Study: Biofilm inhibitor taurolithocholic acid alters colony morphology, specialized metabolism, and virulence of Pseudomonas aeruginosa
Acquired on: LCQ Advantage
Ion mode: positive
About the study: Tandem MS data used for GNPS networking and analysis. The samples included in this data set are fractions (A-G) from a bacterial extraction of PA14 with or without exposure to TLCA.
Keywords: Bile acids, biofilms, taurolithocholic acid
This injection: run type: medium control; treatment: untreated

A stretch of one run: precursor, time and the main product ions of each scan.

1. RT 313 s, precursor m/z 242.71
82.03 7
140.40 18
158.97 10
165.34 28
186.81 41
196.84 23
210.72 40
224.39 23
224.99 26
228.47 12
242.90 100

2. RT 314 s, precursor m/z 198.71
106.78 12
110.23 33
112.91 14
124.88 4
125.65 11
150.00 8
152.74 21
161.63 33
162.81 24
165.59 14
166.64 80
170.18 32
179.64 45
180.72 45
196.63 34
198.91 100

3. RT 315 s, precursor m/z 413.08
300.91 13
301.80 1
328.49 3
341.21 4
344.63 1
348.53 1
358.03 6
366.44 8
372.68 2
403.08 5
412.96 100

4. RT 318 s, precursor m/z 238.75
118.74 6
150.86 5
162.73 100
164.77 5
181.65 4
189.88 3
192.58 5
202.78 9
207.27 5
210.77 18
212.38 6
219.71 5
220.52 18
238.84 6

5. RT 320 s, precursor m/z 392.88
112.74 7
113.61 3
148.90 90
149.88 71
150.61 4
162.58 2
165.51 2
166.65 41
167.68 14
258.37 5
260.03 18
261.23 22
277.12 3
278.60 41
279.68 100
280.64 7
332.75 5
351.66 3
360.37 2
368.07 3

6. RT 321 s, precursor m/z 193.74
117.43 7
123.82 13
130.61 13
134.72 25
145.24 5
146.62 3
161.50 43
174.41 3
176.65 20
179.52 100
193.55 48

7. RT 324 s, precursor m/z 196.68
68.66 4
89.69 3
112.85 12
118.72 4
136.85 2
140.65 3
162.74 8
163.71 100
164.53 10
166.95 3
168.87 6
176.82 3
178.63 21
180.45 10
181.50 59
182.43 18
196.76 18

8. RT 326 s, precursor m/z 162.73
88.86 24
104.81 13
106.40 19
113.34 17
118.81 7
130.49 31
131.48 9
132.71 10
134.85 12
143.32 9
144.73 60
148.53 17
149.70 20
162.88 100

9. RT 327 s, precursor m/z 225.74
94.89 33
95.88 10
98.38 17
124.89 16
132.81 33
146.78 16
148.67 24
150.43 14
165.78 36
168.68 14
176.45 20
178.79 29
179.75 17
180.81 100
181.92 51
192.78 6
196.74 42
198.62 7
206.51 37
207.28 12
208.62 12
211.40 10
226.03 27

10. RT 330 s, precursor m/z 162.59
74.66 10
75.58 5
88.55 23
100.00 16
104.45 32
106.59 74
116.98 3
118.76 7
126.68 10
130.70 39
131.52 10
133.66 5
134.57 14
144.73 52
147.54 12
148.42 83
162.83 100

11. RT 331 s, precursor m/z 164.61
103.54 18
104.90 34
105.58 15
107.58 26
108.91 8
117.37 39
120.78 62
122.64 10
131.57 54
132.59 66
133.47 64
134.68 6
136.81 27
146.50 4
149.60 95
150.51 86
164.74 100

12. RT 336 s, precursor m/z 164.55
89.94 10
104.58 39
106.45 9
117.59 10
118.56 9
120.61 34
122.69 18
131.06 33
131.70 8
133.37 64
134.95 5
136.75 14
138.74 10
145.74 9
146.75 5
149.35 100
150.51 76
164.72 41

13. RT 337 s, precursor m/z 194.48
88.97 7
106.80 3
134.54 7
146.74 2
150.00 4
159.76 4
161.50 60
162.56 22
168.49 3
176.81 20
178.90 30
179.60 100
192.28 8

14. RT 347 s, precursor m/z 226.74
68.66 8
98.79 11
113.81 5
134.97 11
168.75 15
180.86 15
182.26 25
184.86 12
186.36 13
190.92 14
197.49 4
208.70 100
211.53 7
212.35 9
226.71 45

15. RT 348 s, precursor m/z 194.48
108.87 5
116.74 6
122.75 6
148.80 8
150.68 6
161.55 62
162.68 6
166.98 6
176.67 18
178.89 34
179.60 100
180.57 5
186.50 12
194.72 9

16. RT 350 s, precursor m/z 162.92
87.75 13
104.79 22
106.58 30
117.81 20
118.90 38
130.70 5
131.54 9
132.79 4
133.59 13
134.73 16
135.42 9
144.69 34
148.68 30
149.53 46
162.90 100

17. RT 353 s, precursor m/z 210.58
83.61 14
94.63 8
130.69 14
145.91 9
148.79 100
163.71 21
165.01 6
166.75 35
174.87 4
177.61 26
183.07 98
184.58 6
191.41 15
192.87 8
193.68 11
195.35 59
196.30 96

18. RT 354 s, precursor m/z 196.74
96.69 11
108.51 25
112.76 30
120.64 4
133.96 8
136.76 11
137.66 4
138.68 5
151.04 4
154.68 8
161.36 19
163.03 8
163.68 100
164.54 12
168.98 50
176.12 3
178.70 18
179.66 24
181.10 53
181.81 28
182.51 8
186.98 9
196.88 62

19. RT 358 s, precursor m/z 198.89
83.05 11
84.77 8
85.72 14
98.96 17
106.68 8
110.51 11
112.28 6
138.94 15
140.31 11
142.54 14
148.87 6
156.28 15
165.98 39
166.62 94
168.80 12
177.58 14
179.65 7
180.61 100
184.53 61
198.97 25

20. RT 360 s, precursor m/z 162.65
88.59 25
100.61 15
104.81 100
106.65 99
116.58 33
118.87 21
119.90 6
129.52 66
130.84 52
131.45 10
134.51 4
136.50 6
140.39 9
144.52 54
148.58 62
162.88 79

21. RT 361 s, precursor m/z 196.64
89.77 2
94.90 14
104.43 5
108.82 2
112.77 6
134.06 4
151.60 3
162.77 4
163.64 100
164.70 9
168.88 14
177.86 10
178.88 14
180.24 3
181.42 64
182.58 10
196.92 10

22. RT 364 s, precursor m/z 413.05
274.80 3
300.88 22
371.76 4
413.00 100

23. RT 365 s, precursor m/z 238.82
137.02 8
156.32 10
162.63 100
163.25 3
179.33 9
191.86 9
194.27 23
206.70 6
220.54 70
221.61 10
224.53 48
238.88 20

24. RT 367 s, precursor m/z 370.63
128.16 8
142.82 9
146.50 9
167.56 6
202.88 25
258.27 16
284.69 15
354.74 100
370.84 23

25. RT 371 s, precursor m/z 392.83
112.02 7
113.27 7
148.90 100
149.91 46
150.88 11
166.61 36
167.78 19
168.76 16
260.02 8
260.99 23
261.65 12
278.63 54
279.69 96
280.61 11
318.63 2
330.58 4
335.89 2

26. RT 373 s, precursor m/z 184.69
81.77 10
98.82 8
105.90 4
121.92 9
126.58 6
134.13 5
140.67 20
143.14 14
148.80 8
151.06 6
152.57 14
153.57 10
154.56 24
155.64 100
156.49 19
158.65 17
165.78 12
166.77 40
170.58 34
182.55 8
185.01 10

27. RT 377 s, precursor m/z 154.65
70.40 15
84.11 9
94.76 16
96.75 9
108.78 100
112.02 55
112.86 49
122.76 21
126.68 38
132.98 14
135.61 19
136.89 62
140.48 30
154.84 33

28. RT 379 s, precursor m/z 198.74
98.61 13
113.92 16
115.10 9
150.85 37
152.58 4
155.82 25
163.09 16
166.58 100
180.64 81
183.49 14
184.38 39
198.73 12

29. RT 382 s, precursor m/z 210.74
115.70 5
135.04 5
140.95 5
148.78 100
166.78 30
174.86 18
177.83 8
178.82 21
182.78 31
184.51 4
191.84 5
192.69 33
195.58 3
196.24 4
210.90 16

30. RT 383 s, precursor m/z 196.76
112.53 10
133.74 11
152.69 11
161.08 4
162.50 5
163.54 85
164.14 3
164.77 65
168.69 12
177.95 37
178.80 16
181.04 38
181.91 100
195.07 2
196.95 19
